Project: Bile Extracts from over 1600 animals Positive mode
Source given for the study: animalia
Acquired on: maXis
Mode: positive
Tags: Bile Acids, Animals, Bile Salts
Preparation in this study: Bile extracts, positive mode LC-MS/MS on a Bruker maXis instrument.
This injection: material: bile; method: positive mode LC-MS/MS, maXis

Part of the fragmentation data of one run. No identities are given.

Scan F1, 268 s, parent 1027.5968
strong (>30%): 476.279 498.289 494.285 512.300
medium (5-30%): 480.269 477.283 513.297 337.240 478.277 462.264 499.291 498.233 530.312 481.268 140.042 495.297 355.251 552.281 568.251 495.266 337.280 354.171 552.313 309.254 586.184 506.209 498.169 328.196 529.287 304.086 329.180 499.246 483.235 531.302 494.220 586.264

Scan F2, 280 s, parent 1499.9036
strong (>30%): 500.305 482.294 464.279 999.576 501.303 465.290 1000.610
medium (5-30%): 483.296 950.647 464.230 1000.542 502.311 466.282 1030.563 1001.599 522.266 522.297 548.326 464.193 951.655 495.281 1001.537 999.485 523.297 397.300 1002.580 972.611 496.296 415.305 1031.629 964.595 952.640 1019.560 1052.603 530.301 484.279

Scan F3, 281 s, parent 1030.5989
strong (>30%): 464.282 465.286
medium (5-30%): 500.303 482.293 466.283 501.306 483.294
weak (<5%): 339.266 502.304 484.294 950.640 522.287 467.284 951.644 415.318 397.310

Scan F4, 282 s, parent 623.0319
strong (>30%): 540.004 623.031 477.990 558.019
medium (5-30%): 393.971 475.996 455.987 415.971 413.977 331.956 541.009 351.960 457.984 289.944 287.946 291.941 353.952 329.957
weak (<5%): 290.928 559.017 478.983 373.962 125.995 333.953 269.936 395.970 311.948 391.980 247.932 245.941 371.970

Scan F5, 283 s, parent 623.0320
strong (>30%): 540.006 623.031 477.989 558.017
medium (5-30%): 393.971 455.987 475.992 413.975 415.971 541.007 331.955 351.960 289.943 457.983 269.936
weak (<5%): 353.951 478.983 395.968 373.965 287.949 329.958 291.943 290.928 352.949 559.020 311.943 391.972 125.995 333.947

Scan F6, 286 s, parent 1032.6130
strong (>30%): 464.281
medium (5-30%): 465.285 482.291 500.304 417.337 466.282 501.306 483.294 399.329
weak (<5%): 339.268 479.293 478.295 502.302 497.296 400.327 952.657 484.295 467.282 418.335 464.135 953.647

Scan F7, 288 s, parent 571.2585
strong (>30%): 571.262
medium (5-30%): 553.250 475.342
weak (<5%): 554.251 517.236 555.244 476.325 457.323 569.229 137.049 476.355 535.246 515.337 533.338 491.313 535.200 453.267 473.285 458.325 361.290 559.263 538.256 309.211 568.315 238.158 185.128 379.301 478.305 184.077 552.291 399.303 357.135 541.278 197.134 405.115 493.314

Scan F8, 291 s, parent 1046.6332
strong (>30%): 478.297 514.318 496.308 479.301
medium (5-30%): 515.323 497.307 480.297 536.301
weak (<5%): 516.319 498.306 140.041 339.266 537.307 481.303 518.292 478.121 399.326 464.279 517.308 417.333 514.183

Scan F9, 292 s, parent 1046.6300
strong (>30%): 478.296 514.319 496.307
medium (5-30%): 479.301 536.302 515.322 497.310 480.303
weak (<5%): 140.039 516.316 339.267 537.307 498.302 518.287 397.274 538.300 481.299 519.294 162.021

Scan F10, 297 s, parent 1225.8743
strong (>30%): 373.272 355.262 817.582
medium (5-30%): 374.275 818.585 356.265 799.572 391.283 800.576
weak (<5%): 819.591 375.278 781.561 392.286 357.269 782.566 801.575 337.251

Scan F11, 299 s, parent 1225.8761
strong (>30%): 373.272 355.262
medium (5-30%): 817.580 374.276 356.262 818.592 391.279 818.540
weak (<5%): 799.569 407.235 373.184 431.271 800.576 819.591 375.274 392.281 357.268 817.464 782.518 818.468 781.585 817.424 405.247 408.245 407.177 801.590 781.535 819.503

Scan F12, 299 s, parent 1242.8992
strong (>30%): 426.321 373.273 817.583
medium (5-30%): 427.322 355.262 818.591 374.279 391.281 431.279 819.586 834.601 428.325 374.242
weak (<5%): 426.233 356.265 817.446 799.578 835.623 392.292 800.575 432.285 781.564 375.287 800.531 431.210 831.447 839.568 840.555 419.208 424.187 489.208 839.521 391.214 834.537 449.280 427.230

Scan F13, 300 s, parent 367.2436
strong (>30%): 367.240 334.248
medium (5-30%): 207.112 320.231 135.083 238.194 109.103 131.093 196.151 141.064 288.239 119.080 175.121 107.089 145.064 316.227 338.221 181.094 365.225 255.173 155.088 201.102 220.210 163.101 186.082 143.084 204.094 335.250 260.183 308.225 107.055 347.263 184.125 171.119 162.096 257.195

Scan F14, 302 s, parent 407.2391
strong (>30%): 407.239
medium (5-30%): 137.047 376.259 131.088 143.092 187.148 185.138 199.144 405.298 377.256 128.067 209.134 159.086 133.104 127.093 107.090 405.166 405.222 105.075 195.056 147.117 202.090 169.121 183.116 184.068 355.255 225.118 161.132 213.131 273.184 358.194 209.078 211.108 221.071 356.238 201.037

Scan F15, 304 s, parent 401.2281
strong (>30%): 381.314 401.225 159.120 213.165 382.325 145.103 107.087 199.151 131.089 173.133 255.211
medium (5-30%): 105.076 147.118 239.183 227.178 171.122 215.181 241.196 201.164 161.135 133.104 253.194 254.200 185.134 306.209 197.135 187.148 399.210 119.088 157.106 211.146 109.105 123.120 299.239 146.107 363.308

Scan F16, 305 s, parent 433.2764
strong (>30%): 137.049
medium (5-30%): 431.242 381.313 138.051
weak (<5%): 213.166 227.181 107.088 136.067 201.166 147.120 159.118 382.308 149.139 125.102 199.149 109.105 161.139 110.040 145.099 173.129 135.121 399.323 279.232 121.104 261.226 175.151 201.127 157.105 255.211 133.108 363.307 253.194 215.181 287.221 119.041 307.242

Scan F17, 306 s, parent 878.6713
strong (>30%): 399.327 417.336 381.311 373.272 470.378 355.256 475.340
medium (5-30%): 431.241 382.310 470.278 471.387 400.331 298.268 418.326 184.075 400.300 469.244 401.223 417.284 407.223 495.263 432.237 401.321 461.249 465.279 399.232 463.248 471.275 471.247 453.264 493.217 423.240 282.119 306.185 363.305 500.328

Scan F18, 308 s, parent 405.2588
strong (>30%): 405.257 403.247
medium (5-30%): 131.090 137.058 403.320 159.116 117.069 163.113 342.193 243.063 173.098 385.204 139.075 284.084 373.197 211.076 159.077 205.161 109.067 284.059 190.066 402.242 150.093 173.126 359.297 175.119 268.162 121.107 201.128 385.249 187.146 291.142 293.136 109.104 111.084 180.154

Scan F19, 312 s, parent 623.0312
strong (>30%): 623.033 540.007 477.985 558.018
medium (5-30%): 475.994 393.971 455.988 415.974 413.973 541.010 331.953 351.961 290.930 289.949 353.954 559.021 478.977 184.077 457.987 287.948 414.971 411.984 416.963
weak (<5%): 329.956 373.961 333.952 291.941 269.939 125.993 204.971 395.964 391.984 349.969 285.958 309.951 267.941

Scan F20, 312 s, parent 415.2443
strong (>30%): 415.243
medium (5-30%): 98.989 199.150 133.106 145.104 413.233 413.201 120.082 129.070 121.101 131.077 185.129 213.166 184.078 175.146 284.162 227.180 130.087 161.135 141.095 117.074 156.082 245.164 190.106 177.098 187.136 301.087 137.044 109.069 179.080 107.093 265.195 413.302 201.117 254.210 300.224

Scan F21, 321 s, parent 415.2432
strong (>30%): 119.088 415.243
medium (5-30%): 413.264 107.090 135.084 120.093 184.080 119.052 145.105 413.199 133.066
weak (<5%): 105.073 185.136 175.153 131.089 145.085 163.081 117.073 159.119 103.054 143.087 150.095 305.138 413.335 195.113 135.121 137.098 369.241 116.073 220.129 158.111 227.184 175.125 386.276 185.078 357.188

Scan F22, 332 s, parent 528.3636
strong (>30%): 258.111 104.111 184.078
medium (5-30%): 496.348 386.297 377.345 316.299 259.111 147.120 476.296 497.337 125.005
weak (<5%): 528.368 387.294 357.267 185.081 169.122 196.137 247.167 525.393 209.133 140.060 141.076 229.196 259.152 99.051 254.288 133.103 359.341 232.083 258.046 240.092 384.282 192.122 263.177 526.357

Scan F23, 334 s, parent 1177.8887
strong (>30%): 357.277
medium (5-30%): 358.280 375.287
weak (<5%): 376.292 359.283 339.268 785.589 393.297 786.598

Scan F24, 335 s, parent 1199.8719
strong (>30%): 415.279 416.283
medium (5-30%): 433.289 357.277 434.290 807.563 417.289
weak (<5%): 808.567 417.255 456.303 369.266 358.281 415.137 435.286 184.069 418.292 805.519 433.201 454.298 415.462 413.219 809.588 809.415 410.316 445.295 417.197 204.091 435.252 359.287 433.164 375.166

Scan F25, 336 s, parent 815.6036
strong (>30%): 369.277 387.288
medium (5-30%): 370.281 388.291 337.253 391.245
weak (<5%): 357.277 371.284 319.241 259.169 338.256 419.273 227.143 213.164 389.297 405.296 241.197 392.245 227.181 355.261 420.280 209.139 320.248 201.164 358.280

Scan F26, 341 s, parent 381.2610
strong (>30%): 381.260
medium (5-30%): 379.329 352.305 379.296 184.074 337.285 147.115 319.277 119.086 169.104 107.087 143.087 338.292 137.095 348.249 133.104 379.204 215.184 114.068 320.229 364.323 154.085 161.092 361.298 105.076 159.106 135.091 303.234 199.101 131.087 129.072 366.321 149.099 323.262 230.131 203.133

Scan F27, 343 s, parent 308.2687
strong (>30%): 308.269 137.062
medium (5-30%): 139.077 126.069 262.217 238.254 280.273
weak (<5%): 109.069 157.103 175.108 124.055 140.081 306.278 138.063 151.069 147.121 139.042 249.184 203.182 152.081 165.081 119.087 149.094 277.262 184.082 277.181 234.217 133.099 136.083 238.211 239.252 121.105 95.093 111.044 195.143 107.090

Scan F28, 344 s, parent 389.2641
strong (>30%): 389.265
medium (5-30%): 371.256 137.061 387.272 184.072 227.140 328.288 277.184 213.164 155.081 145.101 240.266 369.275 183.123 159.121 205.201 346.249 372.247 275.191 163.123 95.091 337.259 241.163 178.093 147.102 209.100 149.099 175.103 224.124 185.136 243.159 261.179 189.127 122.059 185.081 173.139

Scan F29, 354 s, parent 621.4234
strong (>30%): 184.075
medium (5-30%): 540.005 558.019 477.986 185.078 475.993
weak (<5%): 393.970 413.977 455.988 541.003 415.973 125.004 331.952 289.945 457.987 373.969 351.952 353.961 329.959 395.966 290.927 478.987 352.942

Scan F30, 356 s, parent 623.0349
strong (>30%): 623.029 184.074 540.007
medium (5-30%): 477.988 558.021 475.991 185.075 541.015 393.971 413.982
weak (<5%): 455.994 621.425

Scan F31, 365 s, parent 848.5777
strong (>30%): 504.342 445.267 502.326
medium (5-30%): 443.250 104.111 505.345 446.272 503.329 444.255 506.345 482.356 184.072
weak (<5%): 447.276 502.241 105.111 480.326 146.987 483.371

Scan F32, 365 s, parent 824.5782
strong (>30%): 504.339 445.267 502.326 443.250
medium (5-30%): 505.342 104.110 446.271 503.327 444.257 506.345
weak (<5%): 447.275 105.113 184.073 482.355 504.175

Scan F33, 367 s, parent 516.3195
strong (>30%): 184.075 104.111 125.003 516.318
medium (5-30%): 310.309 185.080 216.065 480.343 258.111
weak (<5%): 98.989 105.114 240.097 181.027 259.114 155.012 166.055 311.314 198.061 514.398 195.006 457.275 98.104 421.271 216.975 173.014 481.350 137.048 311.284 498.318 186.075 481.289 202.057 121.072 206.123 348.273 106.118

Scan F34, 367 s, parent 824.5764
strong (>30%): 504.340 445.267 502.326 443.252
medium (5-30%): 505.343 104.111 446.272 503.331 444.254
weak (<5%): 445.162 506.349 447.271 184.075 445.124 482.354 431.275

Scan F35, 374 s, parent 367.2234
strong (>30%): 334.322
medium (5-30%): 365.320 184.077 365.136 336.335 114.067 145.104 335.328 131.085 143.086 157.110 367.224 268.300 215.179 135.121 235.121 157.092 128.057 365.244 309.285 134.101 177.089 305.298 333.277 324.328 309.221 365.193 100.076 174.128 185.138 169.103 199.150 292.312 153.077 306.292 218.123

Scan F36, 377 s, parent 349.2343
strong (>30%): 347.307 178.107 246.184 347.339 178.130 161.130 154.097 187.115 145.104 169.102 332.299 119.091 209.118 319.307 109.100 159.083 183.122 107.090 347.215 181.099 292.307 173.135 157.093 317.256 153.084 304.280 320.304 127.076 149.103 108.044 133.105 95.095 161.094 268.306 98.986 240.254

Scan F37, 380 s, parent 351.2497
strong (>30%): 322.319 240.269
medium (5-30%): 279.280 351.250 139.077
weak (<5%): 126.069 319.275 280.297 349.231 322.244 282.311 266.279 184.077 349.310 323.320 293.284 140.081 319.244 291.266 241.275 112.090 97.070 135.101 320.277 250.254 308.332 292.263 157.110 125.004 331.267 268.302 105.077 319.319 332.293 252.266 280.246

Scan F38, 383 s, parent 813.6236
strong (>30%): 371.294 184.076
medium (5-30%): 372.296 201.169 518.352 189.166 215.181 209.151 161.136 289.213 339.263 405.289 516.343
weak (<5%): 459.284 291.226 235.176 175.154 321.252 457.269 373.305 371.209 243.216 261.176 195.139 207.140 247.207 115.076 628.494 203.179 104.112 221.154 229.195 400.249 247.174 149.136 410.339

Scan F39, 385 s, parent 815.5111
strong (>30%): 815.515
medium (5-30%): 184.074 371.294
weak (<5%): 408.214 518.345 372.298 466.322 185.079 216.064 339.262 459.269 410.324 373.292 371.237 405.300 475.310 369.244 405.270 479.299 407.278 471.345 408.299 363.195 201.162 413.319 407.319 516.312 519.360 813.487 473.321 516.350 177.113 149.132 238.043 248.214 125.001

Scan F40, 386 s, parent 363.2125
strong (>30%): 363.213
medium (5-30%): 126.025 192.139 334.320
weak (<5%): 108.015 260.204 278.215 282.277 334.287 361.351 119.087 306.314 109.102 127.034 109.082 112.094 193.146 131.090 199.150 108.085 292.290 346.309 192.097 252.176 292.269 129.073 163.100 105.072 173.132 293.289 179.092 124.088 333.319 133.103 183.120 145.106
